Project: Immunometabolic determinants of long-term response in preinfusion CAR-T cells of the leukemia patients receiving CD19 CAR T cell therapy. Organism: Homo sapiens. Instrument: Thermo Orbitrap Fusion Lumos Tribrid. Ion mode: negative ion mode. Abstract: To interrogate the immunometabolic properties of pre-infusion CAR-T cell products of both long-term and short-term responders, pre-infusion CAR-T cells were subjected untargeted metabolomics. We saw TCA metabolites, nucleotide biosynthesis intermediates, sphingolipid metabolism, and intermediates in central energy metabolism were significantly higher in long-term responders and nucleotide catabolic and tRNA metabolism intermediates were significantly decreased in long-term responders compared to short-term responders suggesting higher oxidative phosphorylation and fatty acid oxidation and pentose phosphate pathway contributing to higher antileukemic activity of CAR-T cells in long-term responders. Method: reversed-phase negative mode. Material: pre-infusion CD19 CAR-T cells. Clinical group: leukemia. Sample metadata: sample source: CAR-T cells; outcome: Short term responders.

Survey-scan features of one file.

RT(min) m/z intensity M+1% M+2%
1.06 379.0872 3.4e5 - -
1.06 319.8128 2.9e5 - -
1.06 598.0274 2.5e5 - -
1.06 457.0311 2.0e5 29 -
1.06 321.8099 2.0e5 - -
1.06 381.8132 1.9e5 - -
1.06 695.0014 1.9e5 - -
1.06 481.9706 1.9e5 - -
1.06 493.0387 1.8e5 - -
1.06 115.9212 1.6e5 - -
1.06 305.8179 1.5e5 - -
1.06 138.8906 1.5e5 - -
1.06 292.9246 1.3e5 - -
1.06 656.9814 1.3e5 - -
1.06 403.7954 1.2e5 - -
1.06 188.8670 1.2e5 - -
1.06 612.9972 1.2e5 - -
1.06 178.8348 1.2e5 - -
1.06 213.8036 1.1e5 - -
1.06 550.9977 1.1e5 - -
1.06 503.9530 1.0e5 - -
1.06 225.8292 1.0e5 - -
1.06 565.9531 1.0e5 - -
1.06 295.7377 9.9e4 - -
1.06 507.9940 8.9e4 - -
1.06 565.0142 8.6e4 - -
1.06 219.8398 8.3e4 - -
1.06 378.9832 8.3e4 - -
1.06 218.9331 7.8e4 - -
1.06 333.0611 7.4e4 - -
1.06 211.0023 7.4e4 - -
1.06 476.0241 6.7e4 - -
1.06 538.0249 6.6e4 - -
1.06 553.0598 6.5e4 - -
1.06 977.1181 6.4e4 - -
1.06 552.9944 6.1e4 - -
1.06 605.9715 6.0e4 - -
1.06 497.0244 5.9e4 - -
1.06 255.8165 5.8e4 - -
1.06 390.7356 5.3e4 - -
1.07 375.0716 3.4e5 12 31
1.07 201.6828 3.0e5 - -
1.07 173.8434 2.9e5 - -
1.07 245.0443 2.4e5 - -
1.07 316.7088 2.1e5 - -
1.07 199.7955 1.9e5 - -
1.07 318.7058 1.6e5 - -
1.07 437.0722 1.4e5 - -
1.07 170.8489 1.4e5 - -
1.07 297.7348 1.4e5 - -
1.07 177.8377 1.1e5 - -
1.07 341.7948 1.1e5 - -
1.07 343.7919 1.0e5 - -
1.07 300.0503 9.5e4 - -
1.07 186.8661 8.9e4 - -
1.07 348.9723 8.3e4 - -
1.07 284.8437 8.2e4 - -
1.07 141.8688 7.6e4 - -
1.07 420.6520 7.4e4 - -
1.07 299.7316 7.4e4 - -
1.07 241.7593 6.7e4 - -
1.07 371.0850 6.5e4 - -
1.07 576.9900 5.8e4 - -
1.07 198.1916 5.4e4 - -
1.07 503.0141 5.4e4 - -
1.07 289.0341 5.2e4 - -
1.07 196.1885 5.0e4 - -
1.08 314.7119 1.6e5 - -
1.08 161.8765 8.0e4 - -
1.08 286.8428 5.3e4 - -
1.10 345.0814 1.2e5 - -
1.10 222.8431 9.8e4 - -
1.10 199.8209 7.5e4 - -
1.10 523.0796 6.5e4 - -
1.10 202.8004 6.3e4 - -
1.10 197.4268 6.2e4 - -
1.10 168.8329 6.2e4 - -
1.11 197.8009 3.8e5 - -
1.11 195.8031 3.1e5 - -
1.11 181.8399 2.5e5 - -
1.11 164.8401 2.2e5 - -
1.11 195.8045 2.2e5 - -
1.11 112.9998 2.1e5 - -
1.11 114.9346 1.7e5 - -
1.11 199.7979 1.7e5 - -
1.11 328.8060 1.3e5 - -
1.11 161.8432 1.3e5 - -
1.11 197.7957 1.2e5 - -
1.11 159.8794 9.9e4 - -
1.11 166.8369 9.8e4 - -
1.11 208.8456 6.3e4 - -
1.11 1066.3282 5.8e4 - -
1.11 159.8460 5.4e4 - -
1.11 212.8404 5.4e4 - -
1.11 262.7654 5.3e4 - -
1.11 196.8443 5.1e4 - -
1.12 127.0155 7.7e4 - -
1.12 224.8404 6.3e4 - -
1.15 131.0352 1.0e5 - -
1.16 174.8878 3.6e5 - -
1.16 112.9861 2.6e5 - -
1.16 268.8020 1.8e5 - -
1.16 447.0643 1.6e5 - -
1.16 339.7501 1.6e5 - -
1.16 337.7532 1.2e5 - -
1.16 176.8849 1.2e5 - -
1.16 316.8549 1.2e5 - -
1.16 127.0154 1.1e5 - -
1.16 334.7955 1.1e5 - -
1.16 254.8544 1.1e5 - -
1.16 122.0253 1.0e5 - -
1.16 197.8958 9.5e4 - -
1.16 411.6549 9.4e4 - -
1.16 363.7765 8.8e4 - -
1.16 338.8370 8.7e4 - -
1.16 135.9025 8.5e4 - -
1.16 276.8361 7.7e4 - -
1.16 410.7438 7.3e4 - -
1.16 279.7943 7.2e4 - -
1.16 397.7090 6.9e4 - -
1.16 469.0460 6.7e4 - -
1.16 685.0095 6.3e4 - -
1.16 341.7472 6.1e4 - -
1.16 399.7059 5.8e4 - -
1.16 307.8149 5.7e4 - -
1.16 336.7926 5.4e4 - -
1.16 364.7386 5.3e4 - -
1.16 175.8880 5.3e4 - -
1.16 396.7954 5.2e4 - -
1.16 354.7818 5.1e4 - -
1.16 399.7538 5.0e4 - -
1.17 112.9997 2.5e5 - -
1.17 152.0030 2.3e5 - -
1.17 587.0318 1.9e5 - -
1.17 413.6516 1.0e5 - -
1.17 281.7913 8.3e4 - -
1.17 361.7322 7.8e4 - -
1.17 415.6488 7.7e4 - -
1.17 359.7352 7.7e4 - -
1.17 321.7610 6.3e4 - -
1.17 347.0762 5.9e4 - -
1.17 218.8771 5.8e4 - -
1.17 455.6680 5.1e4 - -
1.19 226.0859 8.5e4 - -
1.19 498.7042 7.9e4 - -
1.19 496.7068 6.6e4 - -
1.20 128.0355 1.1e5 - -
1.20 200.9671 9.2e4 - -
1.20 178.8843 5.7e4 - -
1.21 126.9052 1.2e5 - -
1.22 202.1025 2.7e5 - -
1.22 420.0226 2.4e5 - -
1.22 431.1053 2.4e5 16 -
1.22 390.0330 1.1e5 - -
1.22 245.0437 9.1e4 - -
1.22 437.9631 7.0e4 - -
1.22 259.8165 5.0e4 - -
1.23 440.0269 3.6e5 - -
1.23 404.1055 3.5e5 - -
1.23 719.2039 3.4e5 32 33
1.23 429.0591 3.2e5 - -
1.23 501.9521 3.2e5 - -
1.23 683.2269 3.1e5 - -
1.23 503.9491 2.7e5 - -
1.23 559.0457 2.7e5 17 -
1.23 202.0473 2.5e5 - -
1.23 442.0044 2.4e5 - -
1.23 555.0043 2.3e5 - -
1.23 421.9709 2.3e5 22 -
1.23 493.0041 2.2e5 - -
1.23 495.0014 1.9e5 - -
1.23 507.0742 1.8e5 - -
1.23 777.1628 1.8e5 36 71
1.23 441.0338 1.7e5 - -
1.23 382.0012 1.7e5 - -
1.23 409.0974 1.7e5 - -
1.23 202.4765 1.6e5 - -
1.23 557.0016 1.6e5 - -
1.23 517.0046 1.5e5 23 40
1.23 491.9985 1.4e5 - -
1.23 513.0615 1.3e5 - -
1.23 527.9753 1.3e5 - -
1.23 781.2046 1.3e5 - -
1.23 503.0330 1.3e5 - -
1.23 170.8713 1.3e5 - -
1.23 487.9569 1.2e5 - -
1.23 617.0045 1.2e5 - -
1.23 308.0994 1.1e5 - -
1.23 497.9860 1.1e5 51 -
1.23 433.0043 1.1e5 - -
1.23 102.9570 1.1e5 - -
1.23 279.7676 1.1e5 - -
1.23 505.0301 1.1e5 - -
1.23 722.1213 1.0e5 - -
1.23 505.9461 9.9e4 - -
1.23 839.1629 9.8e4 - -
1.23 519.0272 9.2e4 - -
1.23 549.9574 9.1e4 - -
1.23 579.0051 8.8e4 - -
1.23 489.9537 8.3e4 48 -
